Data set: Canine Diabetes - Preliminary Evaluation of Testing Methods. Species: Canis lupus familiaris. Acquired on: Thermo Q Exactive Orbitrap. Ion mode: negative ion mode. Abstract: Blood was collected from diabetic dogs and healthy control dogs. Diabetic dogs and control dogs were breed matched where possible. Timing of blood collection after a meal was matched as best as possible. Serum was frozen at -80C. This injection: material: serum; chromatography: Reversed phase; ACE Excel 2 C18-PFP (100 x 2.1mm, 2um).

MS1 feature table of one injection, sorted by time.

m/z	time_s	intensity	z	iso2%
157.0254	376	1.8e5	-	-
124.0158	376	1.0e5	-	-
330.9740	376	6.1e5	1	-
84.0087	376	5.1e5	-	-
234.9913	376	7.0e4	-	-
460.9831	376	3.5e5	1	11
79.9567	376	2.6e5	-	-
276.9552	376	2.2e5	1	-
88.9652	376	1.3e5	-	-
354.9716	376	1.1e5	1	-
436.9344	376	9.7e4	-	-
126.0197	376	8.7e4	-	-
338.9899	376	8.1e4	-	-
92.0250	377	2.0e5	1	-
246.0981	377	1.1e5	-	-
348.9548	378	1.5e5	-	-
347.0981	379	1.1e5	1	-
305.0543	379	1.0e5	-	-
132.0303	379	1.6e5	-	-
315.0834	379	1.3e5	1	-
203.0020	379	1.4e5	-	-
92.0066	380	2.1e5	-	-
92.0250	380	1.9e5	-	-
290.0548	381	4.7e5	1	30
390.0789	381	2.4e5	1	-
92.0066	381	2.1e5	-	-
368.0707	381	3.1e5	1	-
254.0781	381	2.5e5	1	-
346.0890	381	1.7e5	-	-
412.0607	381	1.3e5	1	-
326.1243	382	6.8e4	-	-
116.0717	382	1.5e5	-	-
159.0775	383	1.8e5	-	-
92.0250	383	1.8e5	-	-
278.0644	384	1.4e5	1	-
148.9439	384	7.1e4	-	-
377.0656	384	1.7e5	1	-
220.0648	385	1.2e5	1	-
146.9466	386	2.2e5	-	-
257.0778	386	7.6e4	-	-
215.0321	387	1.8e5	-	-
225.0618	387	1.0e5	-	-
224.9627	387	8.0e4	-	-
199.9812	387	7.0e4	-	-
92.0066	387	2.0e5	-	-
103.0147	387	1.6e5	-	-
102.0195	388	1.4e5	-	-
294.0654	388	8.4e4	1	-
202.0179	388	1.3e5	-	-
246.0730	389	3.4e5	1	-
282.0497	389	2.6e5	1	31
253.0829	389	3.2e5	1	-
190.0509	389	3.1e5	1	-
275.0652	389	1.9e5	1	-
173.0455	390	2.6e5	1	-
92.0250	390	2.1e5	1	-
96.0088	390	1.0e5	-	-
249.0073	391	9.9e4	1	-
92.0066	391	2.1e5	-	-
88.9662	391	9.1e4	-	-
204.1240	393	8.6e4	-	-
96.9599	393	1.1e5	-	-
205.0717	394	8.8e4	-	-
230.0497	394	9.9e4	-	-
156.0667	395	8.4e4	-	-
293.0545	395	1.1e5	1	26
303.0832	395	9.7e4	-	-
92.0066	396	1.9e5	-	-
89.0110	396	8.3e4	-	-
84.0087	396	4.8e5	-	-
153.0305	396	9.8e4	-	-
188.0928	397	2.1e5	1	-
286.0909	397	8.7e4	-	-
308.0988	398	6.9e4	-	-
96.9599	398	1.1e5	-	-
188.0564	399	7.7e4	-	-
320.0444	399	1.3e5	1	-
346.0601	399	1.2e5	1	-
219.0775	400	1.0e5	1	-
129.0307	401	1.1e5	-	-
127.0150	401	1.5e5	-	-
289.0864	401	7.9e4	1	-
113.0355	401	2.3e5	-	-
92.0250	401	2.2e5	-	-
281.0890	401	1.1e5	-	-
98.0245	402	2.3e5	-	-
250.9689	402	8.3e4	-	-
99.0197	402	1.6e5	-	-
158.0822	402	1.2e5	-	-
296.0998	404	1.0e5	-	-
327.0945	404	2.4e5	1	-
130.0873	404	1.2e5	-	-
317.0654	404	9.2e4	-	-
92.0250	404	2.4e5	1	-
225.0880	404	2.3e5	1	-
365.1353	404	8.1e4	1	-
248.9895	404	1.5e5	1	10
212.0541	405	6.9e4	-	-
92.0066	405	2.2e5	-	-
143.0713	405	2.0e5	-	-
